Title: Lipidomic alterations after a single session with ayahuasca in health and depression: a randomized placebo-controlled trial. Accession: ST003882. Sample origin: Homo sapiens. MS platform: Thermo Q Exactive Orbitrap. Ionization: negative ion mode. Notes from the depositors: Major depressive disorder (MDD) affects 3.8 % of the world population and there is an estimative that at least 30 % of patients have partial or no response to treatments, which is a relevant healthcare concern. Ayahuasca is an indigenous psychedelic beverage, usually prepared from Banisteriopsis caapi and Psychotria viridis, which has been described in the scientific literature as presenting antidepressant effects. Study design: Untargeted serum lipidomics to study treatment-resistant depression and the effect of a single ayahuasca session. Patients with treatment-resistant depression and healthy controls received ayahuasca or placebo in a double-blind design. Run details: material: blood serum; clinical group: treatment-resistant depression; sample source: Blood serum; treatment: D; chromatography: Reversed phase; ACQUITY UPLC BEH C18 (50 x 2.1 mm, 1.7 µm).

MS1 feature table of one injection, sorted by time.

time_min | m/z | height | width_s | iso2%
5.11 | 818.585 | 7.4e4 | 10 | -
5.11 | 211.931 | 7.1e4 | 11 | -
5.12 | 140.971 | 1.2e5 | 15 | -
5.12 | 153.092 | 8.7e4 | 30 | -
5.12 | 229.045 | 7.1e4 | 4 | -
5.13 | 407.265 | 8.8e4 | 81 | -
5.13 | 428.915 | 7.8e4 | 12 | -
5.13 | 245.103 | 7.8e4 | 34 | -
5.14 | 316.925 | 7.0e4 | 10 | -
5.16 | 578.346 | 1.6e5 | 7 | -
5.16 | 297.280 | 7.5e4 | 18 | -
5.18 | 490.872 | 7.8e4 | 4 | -
5.19 | 602.346 | 4.3e5 | 7 | -
5.19 | 375.185 | 3.2e5 | 7 | -
5.19 | 445.244 | 7.0e4 | 17 | -
5.20 | 141.012 | 2.6e5 | 18 | -
5.20 | 216.989 | 1.4e5 | 107 | -
5.20 | 465.273 | 1.4e5 | 8 | -
5.20 | 116.929 | 9.8e4 | 45 | -
5.20 | 415.234 | 9.4e4 | 26 | -
5.20 | 157.036 | 8.5e4 | 13 | -
5.20 | 123.056 | 7.5e4 | 10 | -
5.20 | 413.220 | 7.2e4 | 13 | -
5.22 | 671.268 | 1.9e5 | 6 | -
5.22 | 465.280 | 9.0e4 | 7 | -
5.22 | 157.994 | 8.4e4 | 14 | -
5.22 | 417.341 | 6.9e4 | 6 | -
5.23 | 681.297 | 1.7e5 | 5 | -
5.23 | 375.275 | 1.6e5 | 6 | -
5.24 | 698.286 | 1.8e5 | 5 | -
5.24 | 259.155 | 7.0e4 | 21 | -
5.24 | 298.156 | 7.0e4 | 6 | -
5.25 | 205.160 | 1.1e5 | 13 | -
5.25 | 624.236 | 8.5e4 | 12 | -
5.26 | 391.316 | 1.0e5 | 24 | -
5.29 | 141.011 | 2.8e5 | 20 | -
5.29 | 375.203 | 8.2e4 | 10 | -
5.30 | 347.878 | 8.2e4 | 16 | -
5.30 | 490.873 | 7.0e4 | 8 | -
5.31 | 125.900 | 9.6e4 | 6 | -
5.31 | 175.097 | 7.3e4 | 23 | -
5.35 | 217.089 | 1.3e5 | 17 | -
5.35 | 141.062 | 1.3e5 | 15 | -
5.35 | 453.289 | 1.1e5 | 21 | -
5.35 | 431.229 | 7.5e4 | 10 | -
5.35 | 230.028 | 7.0e4 | 9 | -
5.36 | 532.981 | 9.7e4 | 29 | -
5.38 | 345.155 | 8.8e4 | 25 | -
5.38 | 123.056 | 8.2e4 | 5 | -
5.39 | 155.108 | 9.1e4 | 120 | -
5.39 | 494.341 | 8.7e4 | 29 | -
5.40 | 140.974 | 1.1e5 | 7 | -
5.40 | 116.929 | 9.2e4 | 5 | -
5.40 | 131.061 | 7.3e4 | 14 | -
5.41 | 252.979 | 2.0e5 | 18 | -
5.41 | 231.087 | 9.8e4 | 21 | -
5.41 | 125.043 | 9.5e4 | 131 | -
5.41 | 344.999 | 8.3e4 | 27 | -
5.42 | 471.282 | 2.2e5 | 8 | -
5.42 | 163.040 | 1.0e5 | 13 | -
5.42 | 300.262 | 1.0e5 | 18 | -
5.42 | 100.934 | 9.8e4 | 23 | -
5.42 | 173.045 | 9.8e4 | 15 | -
5.44 | 591.280 | 4.2e5 | 7 | 41
5.44 | 490.250 | 2.9e5 | 9 | -
5.44 | 389.491 | 2.1e5 | 4 | -
5.44 | 381.337 | 1.5e5 | 13 | -
5.44 | 366.993 | 1.5e5 | 54 | -
5.44 | 369.301 | 1.3e5 | 13 | -
5.44 | 319.033 | 1.2e5 | 4 | -
5.44 | 313.165 | 1.1e5 | 34 | -
5.44 | 403.197 | 1.1e5 | 20 | -
5.44 | 217.108 | 1.0e5 | 40 | -
5.44 | 287.114 | 9.6e4 | 13 | -
5.44 | 257.103 | 9.3e4 | 7 | -
5.44 | 183.033 | 8.5e4 | 15 | -
5.44 | 431.030 | 8.2e4 | 5 | -
5.44 | 274.962 | 7.8e4 | 50 | -
5.44 | 187.061 | 7.4e4 | 7 | -
5.45 | 618.299 | 4.0e5 | 7 | -
5.45 | 491.244 | 3.5e5 | 10 | -
5.45 | 538.349 | 2.9e5 | 7 | -
5.45 | 389.081 | 2.3e5 | 5 | -
5.45 | 513.302 | 2.3e5 | 8 | 40
5.45 | 613.541 | 2.2e5 | 4 | -
5.45 | 817.579 | 1.9e5 | 8 | -
5.45 | 265.148 | 1.8e5 | 10 | -
5.45 | 531.284 | 1.6e5 | 7 | -
5.45 | 318.037 | 1.5e5 | 7 | -
5.45 | 382.013 | 1.5e5 | 17 | -
5.45 | 510.329 | 1.4e5 | 7 | -
5.45 | 453.288 | 1.4e5 | 10 | -
5.45 | 248.080 | 1.4e5 | 10 | -
5.45 | 372.275 | 1.2e5 | 5 | -
5.45 | 243.160 | 1.2e5 | 40 | -
5.45 | 585.510 | 1.2e5 | 5 | -
5.45 | 241.145 | 1.2e5 | 22 | -
5.45 | 139.007 | 1.1e5 | 11 | -
5.45 | 126.987 | 1.1e5 | 14 | -
5.45 | 479.323 | 1.0e5 | 7 | -
5.45 | 209.004 | 1.0e5 | 71 | -
5.45 | 259.119 | 9.5e4 | 80 | -
5.45 | 413.220 | 9.2e4 | 13 | -
5.45 | 301.166 | 8.8e4 | 14 | -
5.45 | 332.884 | 8.3e4 | 8 | -
5.45 | 165.041 | 8.3e4 | 34 | -
5.45 | 301.129 | 8.2e4 | 8 | -
5.45 | 253.144 | 8.0e4 | 18 | -
5.45 | 323.220 | 7.6e4 | 4 | -
5.45 | 261.134 | 7.4e4 | 5 | -
5.46 | 390.314 | 3.8e5 | 4 | -
5.46 | 392.265 | 2.9e5 | 6 | -
5.46 | 312.172 | 2.8e5 | 9 | -
5.46 | 496.313 | 1.8e5 | 9 | -
5.46 | 207.012 | 1.7e5 | 9 | -
5.46 | 257.240 | 1.4e5 | 28 | -
5.46 | 216.916 | 1.4e5 | 11 | -
5.46 | 171.066 | 1.3e5 | 9 | -
5.46 | 229.108 | 1.3e5 | 10 | -
5.46 | 301.010 | 1.2e5 | 36 | -
5.46 | 122.033 | 1.2e5 | 16 | -
5.46 | 213.016 | 1.1e5 | 10 | -
5.46 | 430.991 | 9.5e4 | 6 | -
5.46 | 452.072 | 9.3e4 | 11 | -
5.46 | 185.028 | 9.1e4 | 8 | -
5.46 | 357.192 | 8.6e4 | 118 | -
5.46 | 157.994 | 8.4e4 | 7 | -
5.46 | 257.176 | 7.9e4 | 7 | -
5.46 | 461.239 | 7.5e4 | 9 | -
5.46 | 145.087 | 7.5e4 | 6 | -
5.46 | 127.076 | 7.4e4 | 11 | -
5.46 | 407.282 | 7.1e4 | 7 | -
5.47 | 282.971 | 1.6e5 | 13 | -
5.47 | 547.311 | 1.4e5 | 18 | -
5.47 | 285.207 | 1.1e5 | 10 | -
5.47 | 437.025 | 1.0e5 | 8 | -
5.47 | 219.999 | 1.0e5 | 47 | -
5.47 | 233.978 | 8.2e4 | 16 | -
5.49 | 445.256 | 2.1e5 | 7 | -
5.49 | 203.030 | 1.7e5 | 25 | -
5.49 | 337.236 | 1.6e5 | 33 | -
5.49 | 169.017 | 1.1e5 | 25 | -
5.49 | 423.384 | 1.0e5 | 45 | -
5.49 | 597.218 | 9.8e4 | 9 | -
5.49 | 127.996 | 8.4e4 | 37 | -
5.49 | 315.181 | 6.9e4 | 9 | -
5.50 | 467.286 | 2.5e5 | 90 | -
5.50 | 465.273 | 1.4e5 | 15 | -
5.50 | 378.985 | 9.5e4 | 111 | -
5.50 | 118.918 | 8.9e4 | 12 | -
5.50 | 189.007 | 8.8e4 | 4 | -
5.50 | 336.952 | 8.6e4 | 29 | -
5.51 | 134.865 | 1.6e5 | 18 | -
5.51 | 141.062 | 1.1e5 | 6 | -
5.51 | 227.092 | 7.8e4 | 22 | -
5.52 | 217.090 | 1.2e5 | 7 | -
5.52 | 241.181 | 1.1e5 | 32 | -
5.53 | 412.950 | 8.5e4 | 9 | -
5.53 | 465.280 | 7.8e4 | 7 | -
5.56 | 457.998 | 8.4e4 | 15 | -
5.57 | 371.171 | 8.6e4 | 10 | -
5.57 | 361.187 | 8.1e4 | 12 | -
5.58 | 141.011 | 2.5e5 | 15 | -
5.58 | 255.124 | 7.6e4 | 30 | -
5.59 | 364.889 | 4.3e5 | 152 | -
5.59 | 290.906 | 7.7e4 | 15 | -
5.61 | 256.919 | 1.1e5 | 61 | -
5.63 | 257.103 | 1.0e5 | 11 | -
5.63 | 225.113 | 8.2e4 | 8 | -
5.63 | 568.948 | 7.1e4 | 12 | -
5.64 | 442.980 | 1.2e5 | 28 | -
5.64 | 140.973 | 1.2e5 | 4 | -
5.64 | 660.349 | 9.0e4 | 8 | -
5.64 | 189.980 | 8.1e4 | 11 | -
5.66 | 437.276 | 1.6e5 | 12 | -
5.66 | 348.876 | 1.6e5 | 15 | -
5.66 | 372.866 | 9.8e4 | 38 | -
5.66 | 149.061 | 8.9e4 | 7 | -
5.67 | 125.900 | 9.3e4 | 20 | -
5.67 | 230.028 | 7.8e4 | 40 | -
5.68 | 146.960 | 1.1e5 | 7 | -
5.68 | 218.963 | 8.2e4 | 40 | -
5.68 | 171.066 | 7.3e4 | 8 | -
5.69 | 141.011 | 2.5e5 | 11 | -
5.69 | 361.012 | 9.5e4 | 69 | -
5.69 | 213.113 | 8.1e4 | 22 | -
5.69 | 424.856 | 7.3e4 | 23 | -
5.69 | 140.986 | 7.0e4 | 10 | -
5.71 | 415.306 | 3.1e5 | 8 | -
5.71 | 415.233 | 8.8e4 | 21 | -
5.72 | 129.019 | 7.4e4 | 10 | -
5.72 | 146.918 | 7.2e4 | 17 | -
5.73 | 543.230 | 7.8e4 | 10 | -
5.73 | 116.080 | 7.4e4 | 34 | -
5.74 | 146.960 | 1.3e5 | 7 | -
5.74 | 364.928 | 1.0e5 | 67 | -
5.74 | 416.310 | 8.1e4 | 6 | -
5.74 | 127.076 | 7.0e4 | 29 | -
5.75 | 147.963 | 1.8e5 | 71 | -
5.75 | 217.017 | 1.3e5 | 23 | -
